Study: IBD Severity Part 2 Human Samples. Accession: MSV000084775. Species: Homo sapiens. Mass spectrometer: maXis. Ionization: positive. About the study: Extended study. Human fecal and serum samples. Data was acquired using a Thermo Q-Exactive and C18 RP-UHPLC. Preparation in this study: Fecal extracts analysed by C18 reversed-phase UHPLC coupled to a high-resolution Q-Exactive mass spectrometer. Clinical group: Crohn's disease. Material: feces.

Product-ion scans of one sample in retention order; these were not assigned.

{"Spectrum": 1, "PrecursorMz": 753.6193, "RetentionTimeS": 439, "mzs": [149.1327, 163.1488, 177.1641, 195.1383, 249.1852, 263.2008, 323.2739, 341.2837, 359.2946, 360.2981], "intensities": [7, 7, 5, 8, 6, 6, 9, 16, 100, 25]}

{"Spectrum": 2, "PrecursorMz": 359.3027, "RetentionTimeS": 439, "mzs": [81.0701, 93.0700, 95.0862, 107.0860, 109.1013, 121.1013, 133.1009, 135.1173, 147.1165, 149.1326], "intensities": [39, 44, 57, 63, 47, 67, 37, 100, 29, 47]}

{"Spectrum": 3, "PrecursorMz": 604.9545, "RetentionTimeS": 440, "mzs": [83.0859, 149.1323, 163.1494, 341.2850, 357.2798, 359.2951, 360.2986, 415.2526, 433.2619, 451.2711], "intensities": [10, 7, 10, 11, 16, 100, 31, 17, 22, 7]}

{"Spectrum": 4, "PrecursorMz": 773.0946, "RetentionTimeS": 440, "mzs": [359.2947, 360.2944, 399.2869, 400.2902, 755.5286], "intensities": [20, 4, 100, 18, 6]}

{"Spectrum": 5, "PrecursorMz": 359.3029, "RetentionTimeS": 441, "mzs": [81.0700, 93.0702, 95.0860, 107.0862, 109.1012, 121.1016, 133.1009, 135.1172, 149.1329, 163.1482], "intensities": [46, 36, 73, 85, 64, 69, 31, 100, 60, 33]}

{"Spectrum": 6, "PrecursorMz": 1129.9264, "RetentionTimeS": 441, "mzs": [341.2845, 359.2948, 360.2985, 735.5903, 753.6038, 754.6074], "intensities": [7, 100, 26, 6, 11, 7]}

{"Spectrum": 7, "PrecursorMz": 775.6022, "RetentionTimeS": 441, "mzs": [359.2950, 399.2877, 400.2900, 401.2936, 755.5289, 756.5352, 773.5400], "intensities": [19, 100, 27, 5, 7, 7, 7]}

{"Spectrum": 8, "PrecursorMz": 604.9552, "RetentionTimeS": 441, "mzs": [149.1327, 263.2031, 341.2850, 357.2799, 359.2954, 360.2987, 397.2401, 415.2534, 416.2577, 433.2615], "intensities": [8, 8, 8, 24, 100, 29, 10, 18, 9, 26]}

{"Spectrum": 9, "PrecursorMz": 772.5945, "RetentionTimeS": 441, "mzs": [359.2947, 360.2976, 399.2871, 400.2912, 755.5325], "intensities": [20, 6, 100, 20, 5]}

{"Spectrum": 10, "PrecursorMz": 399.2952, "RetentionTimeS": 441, "mzs": [81.0697, 135.1166, 149.1324, 163.1463, 195.1380, 249.1820, 323.2766, 341.2832, 359.2950, 360.2986], "intensities": [24, 44, 42, 23, 33, 27, 55, 34, 100, 24]}

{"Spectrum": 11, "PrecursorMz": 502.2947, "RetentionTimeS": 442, "mzs": [397.2435, 398.2455, 415.2534, 416.2578, 417.2555, 433.2629, 434.2658, 435.2691, 451.2737, 452.2765], "intensities": [26, 12, 51, 13, 4, 81, 22, 5, 100, 28]}

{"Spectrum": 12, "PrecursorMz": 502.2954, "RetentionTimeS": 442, "mzs": [397.2414, 398.2447, 415.2511, 416.2564, 433.2639, 434.2662, 451.2736, 452.2758], "intensities": [27, 6, 51, 14, 77, 24, 100, 30]}

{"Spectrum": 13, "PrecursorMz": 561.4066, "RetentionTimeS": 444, "mzs": [313.1337, 561.3993], "intensities": [6, 100]}

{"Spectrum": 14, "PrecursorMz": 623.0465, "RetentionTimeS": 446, "mzs": [331.9521, 393.9733, 413.9758, 415.9737, 455.9868, 475.9960, 477.9888, 540.0049, 541.0085, 558.0173], "intensities": [11, 25, 14, 13, 18, 20, 33, 100, 13, 33]}

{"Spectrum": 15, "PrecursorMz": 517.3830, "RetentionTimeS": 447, "mzs": [266.4802], "intensities": [100]}

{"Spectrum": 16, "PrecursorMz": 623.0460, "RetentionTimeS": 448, "mzs": [331.9564, 351.9536, 393.9706, 415.9730, 455.9888, 475.9919, 477.9926, 540.0061, 541.0104, 558.0187], "intensities": [13, 8, 18, 15, 17, 19, 43, 100, 11, 31]}

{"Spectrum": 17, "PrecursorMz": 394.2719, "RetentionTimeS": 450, "mzs": [149.1336, 161.1310, 169.0336, 202.1673, 229.1943, 339.2678, 357.2866, 387.2649], "intensities": [33, 27, 29, 24, 62, 31, 100, 31]}

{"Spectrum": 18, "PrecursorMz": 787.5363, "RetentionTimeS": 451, "mzs": [345.2332, 357.2444, 413.2411, 431.2454, 432.2342, 449.2573, 450.2569, 758.4918], "intensities": [11, 6, 18, 27, 10, 100, 20, 7]}

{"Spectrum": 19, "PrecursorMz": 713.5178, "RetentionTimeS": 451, "mzs": [339.2211, 340.2240, 357.2304, 358.2346, 375.2447, 376.2450, 431.2467, 432.2468, 449.2589, 450.2553], "intensities": [51, 10, 100, 19, 62, 11, 9, 10, 35, 13]}

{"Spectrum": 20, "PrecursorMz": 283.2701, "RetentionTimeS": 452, "mzs": [69.0701, 79.0544, 81.0701, 83.0858, 93.0699, 95.0854, 97.0649, 97.1021, 107.0856, 121.1015], "intensities": [89, 84, 79, 77, 100, 73, 63, 49, 77, 51]}

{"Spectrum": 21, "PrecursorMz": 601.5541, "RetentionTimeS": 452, "mzs": [139.1119, 149.1326, 153.1276, 163.1475, 167.1423, 247.2434, 265.2528, 266.2560, 283.2634, 284.2661], "intensities": [19, 17, 15, 19, 14, 64, 100, 17, 97, 19]}

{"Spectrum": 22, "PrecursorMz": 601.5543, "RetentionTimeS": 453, "mzs": [135.1162, 139.1111, 149.1325, 163.1478, 167.1429, 247.2415, 265.2534, 266.2589, 283.2638, 284.2656], "intensities": [19, 17, 21, 19, 27, 60, 100, 16, 94, 18]}

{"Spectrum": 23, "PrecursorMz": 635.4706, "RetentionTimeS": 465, "mzs": [337.2068, 338.2126, 343.2271, 355.2151, 356.2192, 373.2261, 374.2285], "intensities": [43, 10, 5, 100, 25, 69, 17]}

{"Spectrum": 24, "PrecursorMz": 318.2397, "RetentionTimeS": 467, "mzs": [81.0733], "intensities": [100]}

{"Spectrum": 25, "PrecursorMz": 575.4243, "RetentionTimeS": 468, "mzs": [84.9615, 209.0157, 283.1693, 343.2225], "intensities": [85, 97, 88, 100]}

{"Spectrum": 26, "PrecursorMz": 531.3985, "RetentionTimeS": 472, "mzs": [194.9355, 529.3615], "intensities": [100, 93]}

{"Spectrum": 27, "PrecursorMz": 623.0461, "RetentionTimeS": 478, "mzs": [351.9585, 393.9710, 413.9771, 415.9743, 455.9850, 475.9957, 477.9926, 540.0056, 541.0102, 558.0145], "intensities": [9, 17, 15, 13, 20, 18, 33, 100, 11, 29]}

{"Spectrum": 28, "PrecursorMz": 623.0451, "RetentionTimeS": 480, "mzs": [331.9555, 393.9714, 413.9762, 415.9703, 455.9863, 475.9928, 477.9904, 540.0066, 541.0089, 558.0207], "intensities": [12, 23, 12, 10, 19, 27, 37, 100, 13, 37]}

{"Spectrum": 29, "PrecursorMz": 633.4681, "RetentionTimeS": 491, "mzs": [405.1064], "intensities": [100]}

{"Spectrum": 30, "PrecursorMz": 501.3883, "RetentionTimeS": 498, "mzs": [237.1056], "intensities": [100]}

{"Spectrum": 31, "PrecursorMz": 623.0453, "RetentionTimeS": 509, "mzs": [331.9536, 393.9730, 413.9765, 415.9715, 455.9885, 475.9946, 477.9916, 540.0065, 541.0095, 558.0164], "intensities": [10, 21, 9, 11, 14, 19, 39, 100, 10, 38]}

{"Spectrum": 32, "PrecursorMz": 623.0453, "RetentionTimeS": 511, "mzs": [331.9543, 393.9696, 413.9769, 415.9734, 455.9889, 475.9910, 477.9893, 540.0053, 541.0104, 558.0185], "intensities": [11, 16, 9, 16, 21, 16, 34, 100, 8, 29]}

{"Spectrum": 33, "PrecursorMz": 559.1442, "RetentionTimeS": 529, "mzs": [80.9491, 216.9245, 242.8468, 337.1175], "intensities": [100, 66, 52, 66]}

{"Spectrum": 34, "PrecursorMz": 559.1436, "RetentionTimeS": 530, "mzs": [90.9775, 184.8929, 223.0623, 226.8748, 226.9509, 242.8473, 299.0576, 325.1700], "intensities": [100, 86, 86, 64, 72, 64, 74, 67]}

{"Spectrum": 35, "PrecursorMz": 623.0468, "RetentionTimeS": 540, "mzs": [331.9519, 351.9619, 393.9724, 415.9749, 455.9879, 475.9958, 477.9891, 540.0055, 541.0106, 558.0162], "intensities": [9, 8, 17, 13, 19, 18, 49, 100, 13, 36]}

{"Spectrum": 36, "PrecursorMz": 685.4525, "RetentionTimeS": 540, "mzs": [309.2520, 682.5521], "intensities": [100, 73]}

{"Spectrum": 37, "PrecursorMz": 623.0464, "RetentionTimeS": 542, "mzs": [331.9515, 393.9713, 413.9782, 415.9709, 455.9871, 475.9948, 477.9919, 540.0065, 541.0081, 558.0153], "intensities": [10, 14, 9, 10, 17, 25, 28, 100, 14, 29]}

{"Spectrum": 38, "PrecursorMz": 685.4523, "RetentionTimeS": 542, "mzs": [355.2592, 429.0728, 587.9567], "intensities": [100, 93, 96]}

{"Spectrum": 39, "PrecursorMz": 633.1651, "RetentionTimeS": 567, "mzs": [284.8161, 355.0720, 357.0653, 447.7064], "intensities": [63, 68, 100, 51]}

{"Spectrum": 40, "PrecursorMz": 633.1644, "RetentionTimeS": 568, "mzs": [73.0464, 223.0628, 225.0622, 285.0068, 291.2004, 301.0584, 355.0698, 356.0685, 357.0650, 384.7723], "intensities": [70, 53, 68, 61, 42, 37, 67, 38, 100, 39]}

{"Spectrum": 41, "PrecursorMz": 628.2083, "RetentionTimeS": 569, "mzs": [223.0659, 225.0418, 281.0536, 299.0624, 355.0705, 356.0719, 357.0669, 359.0282, 371.1028, 429.0886], "intensities": [40, 15, 16, 18, 100, 13, 18, 13, 15, 20]}

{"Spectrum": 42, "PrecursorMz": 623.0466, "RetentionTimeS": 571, "mzs": [331.9596, 393.9706, 413.9769, 415.9685, 455.9892, 475.9947, 477.9902, 540.0049, 541.0110, 558.0178], "intensities": [10, 16, 13, 20, 14, 18, 28, 100, 15, 26]}

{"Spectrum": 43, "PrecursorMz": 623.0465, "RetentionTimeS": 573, "mzs": [351.9599, 393.9707, 413.9728, 415.9730, 455.9875, 475.9933, 477.9881, 540.0067, 541.0063, 558.0164], "intensities": [9, 19, 9, 13, 16, 13, 39, 100, 12, 33]}

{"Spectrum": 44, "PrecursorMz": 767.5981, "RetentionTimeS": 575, "mzs": [190.9104, 284.8116, 302.8256, 321.2568, 339.2643, 357.2795, 358.2839, 359.2810, 375.2896, 713.5518], "intensities": [7, 5, 6, 7, 6, 100, 26, 7, 8, 7]}

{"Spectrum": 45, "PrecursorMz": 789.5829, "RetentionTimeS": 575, "mzs": [124.0882, 272.1142, 284.8145, 786.1733, 787.0278], "intensities": [77, 46, 100, 44, 55]}

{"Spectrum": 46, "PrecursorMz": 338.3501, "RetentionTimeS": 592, "mzs": [69.0704, 81.0701, 83.0857, 93.0708, 95.0856, 97.0653, 97.1012, 100.0757, 109.1022, 121.1008], "intensities": [77, 65, 100, 72, 60, 48, 97, 68, 53, 69]}

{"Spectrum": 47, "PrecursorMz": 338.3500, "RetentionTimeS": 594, "mzs": [69.0701, 81.0706, 83.0858, 93.0702, 95.0861, 97.0652, 97.1016, 107.0861, 121.1013, 135.1172], "intensities": [81, 43, 100, 58, 58, 47, 67, 45, 45, 45]}

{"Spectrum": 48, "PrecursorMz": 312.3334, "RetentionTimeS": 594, "mzs": [69.0711, 81.0694, 83.0843, 88.0756, 97.1025, 102.0901, 116.1058, 135.1162, 172.1724, 270.2845], "intensities": [34, 32, 38, 100, 48, 60, 32, 48, 33, 42]}

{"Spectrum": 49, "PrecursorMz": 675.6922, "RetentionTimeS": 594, "mzs": [135.1171, 149.1328, 303.3056, 321.3157, 322.3168, 338.3419, 339.3456], "intensities": [4, 5, 13, 28, 7, 100, 28]}

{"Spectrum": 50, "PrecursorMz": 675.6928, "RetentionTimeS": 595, "mzs": [83.0858, 97.1012, 109.1014, 114.0918, 303.3054, 321.3152, 322.3181, 338.3418, 339.3451], "intensities": [6, 8, 5, 5, 13, 24, 6, 100, 26]}

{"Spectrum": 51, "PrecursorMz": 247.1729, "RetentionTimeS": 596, "mzs": [83.0606, 107.0608, 124.0869, 125.0909, 148.0869], "intensities": [23, 17, 100, 10, 32]}

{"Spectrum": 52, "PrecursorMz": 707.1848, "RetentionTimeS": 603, "mzs": [80.9479, 208.8877, 223.0638, 300.0642, 355.0761, 356.0682, 357.0684, 358.0657, 359.0230, 373.0953], "intensities": [36, 36, 56, 53, 62, 74, 100, 41, 50, 41]}

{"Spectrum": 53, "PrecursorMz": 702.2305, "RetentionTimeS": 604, "mzs": [223.0640, 297.0840, 299.0632, 355.0715, 356.0720, 357.0660, 359.0301, 360.0322, 371.1035, 429.0862], "intensities": [59, 20, 54, 100, 49, 23, 50, 20, 47, 34]}

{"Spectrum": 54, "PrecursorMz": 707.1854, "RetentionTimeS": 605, "mzs": [225.0464, 225.0609, 285.0044, 287.0114, 299.0621, 355.0775, 356.0681, 357.0671, 359.0486, 361.0235], "intensities": [38, 51, 48, 37, 100, 56, 62, 40, 53, 85]}

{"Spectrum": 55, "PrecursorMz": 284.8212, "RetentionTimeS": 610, "mzs": [115.9648, 116.9720, 192.8720, 210.8838, 215.8909, 220.8695, 228.8936, 230.8743, 233.9002, 238.8809], "intensities": [64, 87, 39, 56, 46, 50, 61, 34, 100, 34]}

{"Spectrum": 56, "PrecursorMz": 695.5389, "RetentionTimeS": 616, "mzs": [80.9479, 190.9022, 207.1009, 271.1134, 424.1576, 693.4988], "intensities": [62, 100, 45, 38, 38, 69]}

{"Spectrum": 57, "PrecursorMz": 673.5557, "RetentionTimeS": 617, "mzs": [101.0604, 245.1585, 283.2624, 309.2581, 310.2628, 337.2509, 355.2634, 356.2676, 357.2692, 373.2729], "intensities": [7, 15, 8, 34, 10, 28, 100, 23, 9, 15]}

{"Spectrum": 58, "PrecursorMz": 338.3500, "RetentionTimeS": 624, "mzs": [69.0708, 81.0709, 83.0857, 93.0702, 95.0859, 97.0660, 97.1015, 107.0850, 109.1008, 111.0814], "intensities": [54, 34, 100, 50, 56, 33, 44, 32, 35, 33]}

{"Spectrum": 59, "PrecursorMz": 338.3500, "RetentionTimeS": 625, "mzs": [69.0705, 81.0709, 83.0861, 93.0704, 95.0859, 97.1021, 107.0861, 114.0910, 121.1015, 135.1167], "intensities": [76, 58, 100, 59, 56, 57, 61, 49, 83, 54]}

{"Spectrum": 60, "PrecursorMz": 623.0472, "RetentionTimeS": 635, "mzs": [331.9536, 393.9700, 413.9783, 415.9740, 455.9844, 475.9900, 477.9909, 540.0082, 541.0098, 558.0200], "intensities": [12, 18, 13, 17, 10, 20, 34, 100, 10, 24]}

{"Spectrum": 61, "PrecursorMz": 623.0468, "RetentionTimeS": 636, "mzs": [331.9509, 393.9688, 413.9732, 415.9742, 455.9898, 475.9947, 477.9878, 478.9888, 540.0067, 558.0145], "intensities": [8, 20, 7, 8, 16, 16, 36, 7, 100, 30]}

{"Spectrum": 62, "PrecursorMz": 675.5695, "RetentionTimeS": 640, "mzs": [107.9661, 147.1186, 216.9275, 221.1526, 247.1738, 265.2526, 321.2559, 339.2658, 357.2791, 358.2837], "intensities": [10, 9, 8, 8, 12, 8, 8, 12, 100, 12]}

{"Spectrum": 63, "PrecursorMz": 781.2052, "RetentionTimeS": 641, "mzs": [223.0659, 281.0532, 299.0597, 355.0707, 356.0690, 357.0715, 359.0300, 360.0279, 361.0248, 371.0957], "intensities": [36, 24, 55, 100, 76, 29, 34, 32, 28, 49]}

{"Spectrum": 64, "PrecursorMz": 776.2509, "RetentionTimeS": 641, "mzs": [223.0641, 299.0639, 355.0705, 356.0697, 357.0680, 359.0288, 371.1002, 372.1011, 373.1006, 429.0843], "intensities": [85, 45, 100, 39, 42, 64, 75, 26, 29, 27]}

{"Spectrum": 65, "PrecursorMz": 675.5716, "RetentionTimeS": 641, "mzs": [80.9467, 163.1481, 184.8909, 221.1529, 265.2536, 283.2658, 339.2711, 340.2681, 357.2783, 358.2816], "intensities": [7, 10, 7, 9, 8, 11, 14, 9, 100, 31]}

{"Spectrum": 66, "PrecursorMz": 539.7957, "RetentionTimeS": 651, "mzs": [158.9641, 237.1059, 281.2950, 282.2801, 283.2819, 299.3018, 311.1454, 319.8002, 408.7847, 537.2568], "intensities": [6, 7, 18, 100, 31, 15, 8, 8, 7, 10]}

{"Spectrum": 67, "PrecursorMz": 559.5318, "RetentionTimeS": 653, "mzs": [90.9767, 124.0868, 184.8925, 223.0972, 271.0348, 293.1328, 346.9317], "intensities": [100, 46, 41, 33, 33, 43, 36]}

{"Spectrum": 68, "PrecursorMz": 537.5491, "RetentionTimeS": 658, "mzs": [281.2951, 282.2804, 283.2840, 299.3035, 318.7937, 336.8044, 363.7914, 381.8027, 408.7854, 426.7988], "intensities": [11, 100, 19, 11, 21, 14, 18, 20, 10, 14]}

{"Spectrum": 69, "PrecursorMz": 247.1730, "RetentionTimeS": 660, "mzs": [66.0337, 83.0605, 124.0871, 125.0907, 148.0864, 165.1145], "intensities": [6, 4, 100, 11, 15, 6]}

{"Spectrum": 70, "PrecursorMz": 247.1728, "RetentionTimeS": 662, "mzs": [66.0340, 83.0606, 107.0615, 124.0870, 148.0866, 149.0824, 165.1131], "intensities": [8, 9, 10, 100, 16, 5, 12]}

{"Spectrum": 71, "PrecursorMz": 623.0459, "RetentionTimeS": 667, "mzs": [331.9537, 393.9709, 413.9694, 415.9740, 455.9865, 475.9941, 477.9905, 540.0069, 541.0089, 558.0179], "intensities": [10, 20, 11, 12, 18, 19, 33, 100, 12, 33]}

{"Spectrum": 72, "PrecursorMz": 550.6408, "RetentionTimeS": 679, "mzs": [64.9773, 80.9479, 107.9680, 218.9208, 226.9527, 249.1084, 268.8186, 323.1450], "intensities": [37, 100, 61, 37, 67, 47, 38, 74]}

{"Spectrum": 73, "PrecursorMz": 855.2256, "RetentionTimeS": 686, "mzs": [216.9252, 223.0616, 226.9529, 301.0587, 355.0699, 356.0725, 357.0687, 371.1008, 372.1094, 373.0921], "intensities": [48, 48, 79, 42, 100, 92, 61, 85, 41, 40]}

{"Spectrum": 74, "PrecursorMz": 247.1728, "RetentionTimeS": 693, "mzs": [83.0605, 107.0598, 124.0871, 125.0899, 148.0895], "intensities": [6, 12, 100, 5, 11]}

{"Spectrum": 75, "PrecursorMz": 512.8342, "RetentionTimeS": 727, "mzs": [64.9784, 80.9477, 82.9442, 90.9767, 107.9680, 158.9636, 184.8862, 216.9235, 226.9527, 237.1071], "intensities": [19, 69, 20, 100, 21, 49, 19, 42, 40, 17]}

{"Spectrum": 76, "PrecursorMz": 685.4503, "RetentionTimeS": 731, "mzs": [107.9685, 123.0440, 200.9507, 216.9256, 226.9512, 229.0764, 410.7661], "intensities": [26, 29, 34, 87, 100, 22, 22]}

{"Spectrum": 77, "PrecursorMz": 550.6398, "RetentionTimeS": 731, "mzs": [80.9506, 90.9780, 107.9653, 133.9729, 216.9230, 226.9493, 253.1051, 307.1511, 315.1899, 547.3410], "intensities": [36, 71, 29, 29, 100, 38, 28, 38, 40, 31]}

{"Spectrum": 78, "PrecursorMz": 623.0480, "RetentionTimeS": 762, "mzs": [158.9667, 216.9226, 226.9537, 393.9675, 413.9823, 455.9897, 475.9919, 477.9907, 540.0042, 558.0228], "intensities": [18, 35, 35, 17, 9, 16, 9, 18, 100, 26]}

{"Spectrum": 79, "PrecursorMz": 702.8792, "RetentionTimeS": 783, "mzs": [90.9749, 158.9639, 200.9525, 216.9215, 218.9171, 226.9512, 227.9556, 275.9144, 332.8394, 362.9285], "intensities": [8, 17, 9, 27, 6, 100, 6, 6, 6, 13]}

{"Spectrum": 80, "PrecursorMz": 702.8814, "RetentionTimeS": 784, "mzs": [90.9771, 158.9646, 200.9515, 216.9226, 226.9514, 294.9342, 362.9251, 430.9146, 551.3282, 607.3937], "intensities": [8, 21, 21, 15, 100, 5, 20, 12, 7, 5]}

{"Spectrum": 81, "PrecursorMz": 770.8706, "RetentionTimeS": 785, "mzs": [90.9780, 158.9652, 200.9558, 216.9217, 218.9187, 226.9499, 362.9237, 430.9122, 450.3021, 498.9070], "intensities": [6, 20, 7, 19, 7, 100, 27, 22, 7, 7]}

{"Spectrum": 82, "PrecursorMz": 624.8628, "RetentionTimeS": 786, "mzs": [90.9765, 216.9222, 226.9505, 477.9914, 540.0060, 558.0153, 622.0263, 623.0284], "intensities": [4, 11, 17, 5, 11, 4, 100, 20]}

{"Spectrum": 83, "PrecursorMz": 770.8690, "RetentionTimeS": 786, "mzs": [90.9767, 158.9627, 200.9483, 216.9236, 226.9509, 336.9304, 362.9236, 430.9117, 446.8871, 498.9001], "intensities": [8, 12, 6, 11, 100, 8, 30, 15, 5, 10]}

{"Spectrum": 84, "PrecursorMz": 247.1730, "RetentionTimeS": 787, "mzs": [66.0348, 83.0609, 107.0599, 124.0869, 125.0902, 148.0866, 165.1131], "intensities": [4, 8, 12, 100, 7, 19, 6]}

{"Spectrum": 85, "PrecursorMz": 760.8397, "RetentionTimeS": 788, "mzs": [101.0712, 158.9638, 216.9250, 218.9199, 226.9514, 352.9008, 354.8913, 362.9230, 420.8859, 430.9154], "intensities": [11, 19, 51, 14, 100, 28, 14, 14, 28, 11]}

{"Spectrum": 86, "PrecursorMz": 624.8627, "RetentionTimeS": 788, "mzs": [90.9769, 158.9629, 216.9234, 226.9519, 477.9861, 540.0071, 558.0132, 622.0283, 623.0305], "intensities": [4, 4, 7, 17, 6, 17, 4, 100, 16]}

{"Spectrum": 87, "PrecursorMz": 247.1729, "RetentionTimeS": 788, "mzs": [66.0340, 83.0597, 107.0604, 124.0868, 125.0903, 148.0871], "intensities": [5, 8, 11, 100, 5, 18]}

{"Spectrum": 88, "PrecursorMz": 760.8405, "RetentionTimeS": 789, "mzs": [158.9627, 216.9248, 226.9515, 294.9370, 336.9248, 352.8965, 362.9253, 420.8841, 422.8840, 430.9074], "intensities": [18, 33, 100, 16, 18, 31, 27, 18, 13, 13]}

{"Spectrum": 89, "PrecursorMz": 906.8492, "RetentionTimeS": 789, "mzs": [90.9757, 124.0869, 158.9628, 226.9519, 247.1683, 294.9385, 362.9250, 430.9126, 498.9036, 566.8833], "intensities": [13, 13, 17, 100, 22, 12, 85, 96, 48, 21]}

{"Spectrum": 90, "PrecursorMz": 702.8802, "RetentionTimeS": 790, "mzs": [90.9767, 158.9639, 226.9520, 294.9423, 362.9268, 430.9135], "intensities": [4, 14, 100, 10, 25, 13]}

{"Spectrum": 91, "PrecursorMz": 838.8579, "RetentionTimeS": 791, "mzs": [158.9648, 226.9514, 294.9381, 362.9247, 363.9268, 430.9134, 431.9191, 498.8955, 566.8876, 634.8682], "intensities": [14, 100, 13, 60, 7, 82, 7, 16, 12, 7]}

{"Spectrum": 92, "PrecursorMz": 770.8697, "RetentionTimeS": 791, "mzs": [158.9637, 226.9517, 294.9375, 362.9245, 363.9285, 430.9114, 498.8996], "intensities": [14, 100, 11, 46, 4, 29, 5]}

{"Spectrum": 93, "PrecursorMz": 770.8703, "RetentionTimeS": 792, "mzs": [158.9655, 226.9514, 227.9547, 294.9424, 359.8936, 362.9268, 363.9312, 430.9136, 498.8975, 566.8860], "intensities": [19, 100, 11, 8, 5, 66, 4, 36, 4, 5]}

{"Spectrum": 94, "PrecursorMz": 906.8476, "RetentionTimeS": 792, "mzs": [158.9668, 226.9507, 247.1693, 294.9362, 362.9292, 430.9149, 498.9029, 566.8903, 567.8904, 634.8712], "intensities": [13, 100, 28, 17, 67, 75, 30, 24, 13, 17]}

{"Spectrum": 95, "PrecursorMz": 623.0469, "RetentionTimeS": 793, "mzs": [226.9513, 280.8925, 393.9716, 413.9745, 455.9873, 475.9947, 477.9893, 540.0056, 541.0061, 558.0181], "intensities": [12, 13, 17, 11, 19, 15, 32, 100, 14, 27]}

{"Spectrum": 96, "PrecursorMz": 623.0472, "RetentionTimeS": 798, "mzs": [351.9624, 393.9719, 413.9781, 415.9737, 455.9889, 475.9960, 477.9892, 540.0066, 541.0078, 558.0165], "intensities": [8, 11, 8, 12, 16, 16, 44, 100, 12, 27]}

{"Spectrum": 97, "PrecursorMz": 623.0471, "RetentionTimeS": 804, "mzs": [351.9629, 393.9708, 413.9807, 415.9753, 455.9872, 475.9950, 477.9894, 540.0063, 541.0061, 558.0176], "intensities": [8, 26, 11, 13, 24, 22, 39, 100, 16, 39]}

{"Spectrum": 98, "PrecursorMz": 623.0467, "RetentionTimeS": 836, "mzs": [331.9545, 393.9718, 413.9796, 415.9729, 455.9893, 475.9956, 477.9893, 540.0070, 541.0066, 558.0178], "intensities": [7, 14, 11, 15, 16, 16, 38, 100, 8, 30]}

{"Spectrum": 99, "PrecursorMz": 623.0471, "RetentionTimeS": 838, "mzs": [331.9550, 393.9709, 413.9779, 415.9737, 455.9868, 475.9942, 477.9879, 540.0063, 541.0088, 558.0181], "intensities": [10, 19, 13, 14, 19, 22, 35, 100, 12, 28]}
